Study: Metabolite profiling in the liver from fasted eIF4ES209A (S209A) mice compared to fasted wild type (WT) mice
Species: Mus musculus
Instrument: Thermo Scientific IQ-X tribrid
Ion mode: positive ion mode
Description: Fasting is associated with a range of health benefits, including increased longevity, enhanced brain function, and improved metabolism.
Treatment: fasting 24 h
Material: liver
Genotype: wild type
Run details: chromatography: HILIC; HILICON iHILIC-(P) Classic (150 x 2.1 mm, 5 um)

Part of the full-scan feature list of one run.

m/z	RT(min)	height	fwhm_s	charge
90.055	7.35	2.0e7	9	1
459.185	7.35	4.0e6	6	1
457.169	7.35	3.4e6	6	1
186.106	7.35	3.2e6	9	1
198.124	7.35	1.8e6	9	1
229.088	7.35	1.4e6	9	2
233.113	7.35	8.3e5	7	1
231.094	7.35	7.0e5	9	-
261.102	7.35	5.6e5	6	1
252.078	7.35	5.6e5	6	-
517.163	7.35	5.5e5	6	1
244.075	7.35	5.4e5	7	-
228.098	7.35	4.7e5	7	-
132.070	7.38	7.4e5	7	-
272.080	7.38	5.1e5	11	-
361.166	7.40	3.1e6	9	1
132.079	7.40	2.6e6	12	1
132.081	7.40	1.2e6	9	1
258.123	7.40	4.9e5	12	-
132.077	7.43	1.4e8	12	1
258.110	7.43	1.2e8	12	1
133.080	7.43	6.7e6	12	1
487.199	7.43	1.9e6	8	1
389.180	7.43	1.9e6	6	1
515.213	7.43	1.6e6	6	1
133.074	7.43	1.5e6	12	-
176.128	7.43	7.8e5	10	1
263.146	7.43	7.2e5	8	-
280.092	7.43	4.9e5	9	-
104.107	7.45	2.1e6	13	1
258.094	7.45	9.2e5	12	-
258.097	7.45	9.2e5	12	-
132.071	7.45	9.1e5	12	-
238.092	7.48	9.5e5	10	1
110.027	7.53	6.5e6	7	1
129.066	7.53	3.9e6	6	1
251.070	7.53	8.9e5	7	-
397.095	7.53	6.7e5	6	-
204.087	7.53	6.2e5	7	-
111.055	7.53	5.4e5	12	-
